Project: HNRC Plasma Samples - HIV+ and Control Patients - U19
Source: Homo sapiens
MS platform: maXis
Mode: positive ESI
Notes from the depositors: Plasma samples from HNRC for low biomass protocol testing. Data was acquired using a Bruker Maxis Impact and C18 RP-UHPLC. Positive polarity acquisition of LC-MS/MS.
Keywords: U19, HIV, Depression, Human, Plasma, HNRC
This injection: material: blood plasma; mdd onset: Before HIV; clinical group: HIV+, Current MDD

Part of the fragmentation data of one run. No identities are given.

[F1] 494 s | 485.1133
485.1119 999
131.0851 53

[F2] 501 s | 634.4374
308.3323 999
421.4161 313
197.1273 279
422.4136 259
310.2217 242
307.1526 191
449.4124 169
632.4767 168
578.3685 166
631.4619 160
198.8662 157

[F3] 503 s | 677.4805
677.4819 999
353.2656 242
351.2265 105
350.2537 96
367.1998 50
231.1404 45
373.2090 44
302.0222 43
295.2029 34
343.1952 33
240.1479 30
313.1997 30

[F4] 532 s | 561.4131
561.4125 999
559.1320 240
559.4049 91
281.1743 41
339.2519 39
165.0889 34
337.2368 31
559.3170 27
154.0892 21

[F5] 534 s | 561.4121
559.1306 999
561.4107 989
559.3906 88
339.2509 45
340.2555 40

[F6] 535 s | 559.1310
559.1312 999
357.0760 67
227.0412 62
281.1711 51
223.0623 41
300.0674 40
557.3829 36
226.0408 35
301.0483 34
287.0008 30
285.0076 26
268.9956 26
299.0593 25
335.2213 25

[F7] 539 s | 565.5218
339.2501 999
563.4289 323
340.2546 207
265.2525 104
247.2399 100
128.1074 95
121.1002 87
135.1163 63
247.1652 58
81.0705 45
562.1339 41

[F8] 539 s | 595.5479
595.5475 999
577.5307 145
578.5410 145
135.1176 121
557.4482 108
325.2505 82
280.2373 76
399.3320 76
121.1011 73
175.1465 73
391.1996 71
113.0767 68
139.1107 63
557.3253 59

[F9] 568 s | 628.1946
355.0697 999
223.0634 488
285.0095 423
356.0698 396
299.0610 381
357.0699 243
359.0283 239
225.0438 235
371.1018 198
300.0645 136
224.0657 122
281.0514 118
266.9995 105
341.0148 91

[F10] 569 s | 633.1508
633.1501 999
357.0679 126
356.0688 91
299.0622 58
358.0684 56
223.0626 40
301.0604 39
355.0738 37
285.0068 36
373.1052 36
300.0631 36
225.0485 35
91.0579 34
286.0102 34

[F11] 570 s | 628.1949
355.0692 999
223.0642 459
356.0722 344
299.0597 334
225.0431 225
285.0104 212
357.0675 199
300.0648 132
429.0883 126
281.0518 120
371.1003 109
167.0566 105
359.0292 100
224.0623 99

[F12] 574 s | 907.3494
907.3496 999
740.3846 22
887.3850 16
673.3970 16
598.4480 15
886.3772 15

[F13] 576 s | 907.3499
907.3496 999
886.3723 13
905.4123 8
887.3696 8
543.3979 6
516.2025 5
661.4506 5
787.3070 5

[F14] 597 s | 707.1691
707.1688 999
357.0681 72
355.0754 66
223.0647 54
356.0701 54
431.0914 51
360.0276 39
343.0177 37
284.8109 36
299.0660 35
359.0291 35
373.0981 34
301.0654 26
300.0569 26

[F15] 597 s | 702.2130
355.0707 999
223.0649 464
299.0621 354
359.0273 330
356.0718 324
371.1015 285
429.0894 277
285.0103 233
341.0157 200
357.0669 172
281.0517 153
372.1005 144
300.0620 134
360.0305 134

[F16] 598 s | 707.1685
707.1699 999
357.0687 102
355.0721 68
223.0643 54
356.0689 49
299.0632 47
431.0896 37
373.0987 36
361.0293 34
359.0275 34
301.0616 33
285.0104 26
224.0636 25
225.0454 24

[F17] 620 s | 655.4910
655.4937 999
375.2502 127
162.9086 56
284.8172 52
205.0393 50
184.8872 46
190.8996 43
319.2277 41

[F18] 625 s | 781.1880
781.1872 999
357.0672 156
355.0703 142
356.0713 104
223.0632 64
299.0625 52
431.0873 43
361.0267 41
373.0953 41
286.0104 37
359.0320 37
301.0608 34
225.0523 31
300.0640 31

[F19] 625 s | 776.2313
355.0698 999
299.0619 396
359.0278 338
371.1009 299
356.0718 296
223.0637 259
285.0098 227
429.0909 196
357.0673 191
341.0173 159
281.0510 139
445.1213 101
372.1028 100
300.0634 97

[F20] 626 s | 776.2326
355.0700 999
299.0626 419
359.0289 411
356.0725 379
223.0633 342
371.1012 298
429.0876 265
285.0084 206
357.0682 187
281.0526 168
372.1035 151
360.0292 140
300.0624 123
341.0169 114

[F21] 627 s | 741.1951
299.0613 999
359.0309 362
281.0508 342
149.0449 329
167.0550 289
239.0939 280
415.0356 235
360.0291 206
355.0688 179
300.0645 179
416.0383 175
225.0436 158
221.0831 151
341.0177 148

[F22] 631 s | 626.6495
624.0323 999
623.0322 988
541.0056 169
625.0317 128
542.0106 117
355.0694 114
190.9023 95
560.0193 74
559.0139 61
540.0096 60
395.9734 53
478.9972 51
332.9572 50
142.9382 50

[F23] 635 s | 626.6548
623.0316 999
624.0334 997
541.0089 166
625.0384 113
542.0126 112
478.9847 104
299.0653 100
190.9009 87
479.9972 67
394.9742 62
393.9757 60
415.9859 52
456.9891 48
559.0225 47

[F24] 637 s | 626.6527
623.0289 999
624.0327 997
541.0128 241
190.9009 116
542.0145 97
355.0715 91
478.9839 83
625.0358 82
622.0299 71
477.9886 69
559.0206 62
476.9975 54
416.9743 45
393.9691 41

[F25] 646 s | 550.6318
550.6289 999
142.9379 223
210.1840 64
335.1461 51

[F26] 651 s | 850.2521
355.0704 999
356.0702 321
371.1001 318
359.0293 301
299.0621 280
429.0889 237
223.0640 178
357.0683 161
285.0107 158
372.1021 135
360.0304 129
297.0817 110
281.0531 106
341.0193 90

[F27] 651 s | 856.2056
856.2094 999
357.0687 524
355.0710 419
356.0707 282
358.0701 236
373.0991 205
299.0643 202
359.0288 184
371.1010 168
223.0655 164
431.0867 151
361.0243 149
300.0605 133
301.0594 115

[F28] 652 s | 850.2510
355.0702 999
371.1009 338
299.0624 308
356.0710 303
359.0291 302
429.0887 205
285.0097 185
223.0636 179
357.0681 165
372.1014 112
281.0521 107
360.0304 103
373.0968 102
341.0182 89

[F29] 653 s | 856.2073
856.2088 999
357.0670 456
355.0713 400
356.0708 380
358.0662 230
299.0632 191
373.0947 151
301.0631 136
223.0638 131
372.0996 129
359.0291 128
431.0889 125
360.0287 118
371.1000 117

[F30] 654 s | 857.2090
855.2100 999
857.2062 840
357.0721 172
355.0666 133
356.0734 124
373.0991 114
431.0887 113
359.0665 112
361.0268 99
299.0725 94
225.0619 87
301.0698 86
358.0638 85
302.0629 76

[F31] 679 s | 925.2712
355.0697 999
371.1006 470
429.0894 397
356.0714 356
359.0280 324
299.0615 291
357.0677 219
223.0642 189
445.1199 180
372.1014 171
430.0875 139
373.0945 129
285.0102 126
360.0302 118

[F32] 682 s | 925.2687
355.0705 999
371.1008 364
356.0688 301
429.0890 288
359.0284 255
357.0686 250
299.0612 223
372.1023 178
223.0661 160
285.0099 145
360.0314 138
281.0520 126
430.0876 126
297.0815 111

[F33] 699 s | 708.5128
551.3303 999
607.3898 968
663.4529 810
495.2657 734
552.3334 372
664.4573 361
608.3995 271
496.2657 247
439.2047 213
609.3998 92
665.4603 87
181.0825 71
50.0250 70
440.2105 59

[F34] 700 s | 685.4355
685.4361 999

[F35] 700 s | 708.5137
551.3282 999
607.3902 919
663.4539 832
495.2664 737
664.4593 454
552.3326 440
608.3959 425
496.2710 276
439.2017 116
553.3304 97
609.3937 92
665.4664 63
497.2820 61
440.2102 52

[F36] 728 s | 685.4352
685.4385 999
216.9212 117
132.9880 115
683.6229 85
225.0420 69
273.9826 65
243.9484 62
158.9635 61
205.0368 60
184.8906 58
683.4296 57
184.9782 56
90.9759 51
135.0018 50

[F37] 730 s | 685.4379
685.4343 999
158.9643 82
205.0442 80
197.0798 67
218.9174 66
132.9871 62
163.0001 61
123.0391 60
195.1014 60
683.3566 58
193.1205 56
200.9547 53
252.9670 53
683.6284 53

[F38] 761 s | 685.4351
685.4343 999
226.9506 190
158.9635 123
175.0336 95
205.0421 63
683.4315 50
268.9619 48
103.0112 45
441.1643 45

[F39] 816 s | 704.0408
644.0101 999
645.0131 180
622.0165 90
602.0207 68
514.2153 44
86.0954 44
603.0224 43

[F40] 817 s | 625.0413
622.0290 999
623.0323 190
540.0065 122
477.9895 46
558.0173 40

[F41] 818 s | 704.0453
644.0112 999
645.0143 158
602.0190 83
622.0330 61

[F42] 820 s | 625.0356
622.0290 999
623.0314 191
540.0062 124
477.9901 48

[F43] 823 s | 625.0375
622.0291 999
623.0322 193
540.0065 116
477.9896 44

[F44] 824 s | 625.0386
622.0286 999
623.0317 188
540.0059 131
477.9894 53
558.0157 44

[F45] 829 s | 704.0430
644.0101 999
645.0186 107
622.0312 55

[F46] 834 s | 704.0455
644.0102 999
645.0189 190
602.0214 136
685.9833 49
622.0244 48
84.0831 45
582.0168 40

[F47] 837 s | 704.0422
644.0071 999
602.0269 124
645.0232 112
622.0299 87
646.0257 70
